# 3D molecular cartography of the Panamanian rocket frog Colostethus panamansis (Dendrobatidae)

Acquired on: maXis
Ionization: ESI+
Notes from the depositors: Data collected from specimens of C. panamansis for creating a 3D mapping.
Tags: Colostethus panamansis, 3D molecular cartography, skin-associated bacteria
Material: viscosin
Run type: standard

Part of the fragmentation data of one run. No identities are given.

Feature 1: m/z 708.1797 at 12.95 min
Ion m/z, abundance
223.0640, 42.57
224.0634, 34.06
285.0099, 38.69
299.0576, 47.62
300.0607, 34.32
301.0587, 41.62
343.0189, 34.35
355.0688, 53.07
356.0684, 75.77
357.0656, 100.00
358.0680, 65.52
359.0668, 32.65
361.0221, 43.45
362.0283, 36.97

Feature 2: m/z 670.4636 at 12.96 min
Ion m/z, abundance
117.0905, 3.85
175.1324, 7.97
233.1722, 3.43
234.1762, 1.83
255.1635, 1.84
291.2175, 1.65
313.2084, 1.82
331.2033, 2.78
341.0174, 1.87
342.0305, 1.68
429.2792, 2.18
447.2918, 1.65
487.3229, 1.87
670.4540, 100.00

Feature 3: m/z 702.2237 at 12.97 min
Ion m/z, abundance
149.0444, 11.04
223.0619, 43.63
225.0420, 26.56
266.9981, 15.98
281.0508, 23.72
285.0075, 32.79
299.0604, 39.31
341.0194, 23.08
355.0693, 100.00
356.0722, 31.84
357.0657, 24.93
359.0264, 34.23
371.1022, 21.00
429.0904, 20.19

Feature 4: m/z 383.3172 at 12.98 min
Ion m/z, abundance
112.0794, 17.64
126.1067, 14.79
128.1068, 19.19
234.1146, 37.35
236.1257, 20.23
241.1544, 14.65
263.1401, 22.31
291.1646, 71.30
292.1694, 27.37
293.1845, 22.95
322.2061, 18.93
336.2290, 100.00
337.2307, 19.46
381.2855, 92.32

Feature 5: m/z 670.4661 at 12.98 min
Ion m/z, abundance
117.0875, 6.41
175.1306, 6.93
186.1273, 2.11
233.1712, 2.64
239.0992, 1.82
291.2271, 2.46
313.2068, 1.85
359.0318, 2.11
371.2429, 2.63
389.2446, 2.33
447.2901, 3.55
487.3203, 2.38
591.2903, 2.20
670.4595, 100.00

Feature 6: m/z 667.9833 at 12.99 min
Ion m/z, abundance
115.0867, 16.64
117.0889, 100.00
175.1312, 68.80
176.1347, 21.06
186.1179, 31.03
233.1731, 67.53
275.1308, 35.13
331.2094, 20.34
341.0226, 18.09
390.2528, 18.25
465.3520, 16.56
487.3230, 20.18
622.0262, 21.14
665.4465, 15.52

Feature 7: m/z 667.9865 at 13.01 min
Ion m/z, abundance
117.0898, 88.87
157.1190, 21.29
159.1384, 16.26
175.1305, 100.00
186.1176, 34.64
233.1736, 78.42
275.1316, 33.37
291.2147, 19.96
313.1968, 30.64
389.2504, 46.66
407.2971, 24.04
487.3133, 19.87
505.3427, 20.74
546.3733, 17.52

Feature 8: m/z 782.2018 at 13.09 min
Ion m/z, abundance
223.0648, 27.07
287.0092, 25.70
299.0605, 38.94
300.0601, 31.05
301.0526, 21.61
343.0278, 24.73
355.0643, 30.67
356.0742, 49.92
357.0669, 100.00
358.0682, 34.56
360.0272, 22.39
361.0253, 34.17
373.0937, 20.34
653.2946, 23.17

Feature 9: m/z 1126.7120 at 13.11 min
Ion m/z, abundance
284.2170, 31.49
496.2980, 47.85
514.3246, 22.07
532.3287, 38.35
595.3754, 63.92
596.3741, 28.93
714.4346, 40.16
726.4589, 20.35
843.4769, 56.45
844.4800, 22.85
995.6354, 18.97
1108.6871, 58.11
1109.6741, 26.61
1126.6959, 100.00

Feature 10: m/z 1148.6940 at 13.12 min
Ion m/z, abundance
117.0925, 2.09
223.0624, 2.37
299.0676, 3.32
302.0665, 1.99
355.0718, 7.38
359.0324, 2.20
371.0984, 3.80
373.1002, 2.06
429.0918, 3.94
445.1220, 2.22
446.1203, 2.25
505.1104, 2.17
1127.6841, 2.22
1148.6788, 100.00

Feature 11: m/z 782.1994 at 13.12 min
Ion m/z, abundance
223.0612, 17.29
224.0611, 11.65
225.0605, 18.16
299.0618, 22.43
341.0176, 14.56
344.0151, 10.79
355.0730, 33.90
356.0700, 23.19
357.0678, 49.64
358.0657, 15.37
373.0941, 11.34
431.0873, 12.46
447.1204, 13.20
782.1890, 100.00

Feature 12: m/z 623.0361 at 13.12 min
Ion m/z, abundance
186.9619, 7.62
289.9495, 7.48
331.9578, 11.04
393.9695, 14.97
413.9772, 12.99
415.9785, 10.12
455.9816, 12.43
475.9890, 18.67
477.9878, 28.93
478.9882, 11.08
540.0045, 100.00
541.0083, 7.76
558.0215, 30.68
623.0307, 76.78
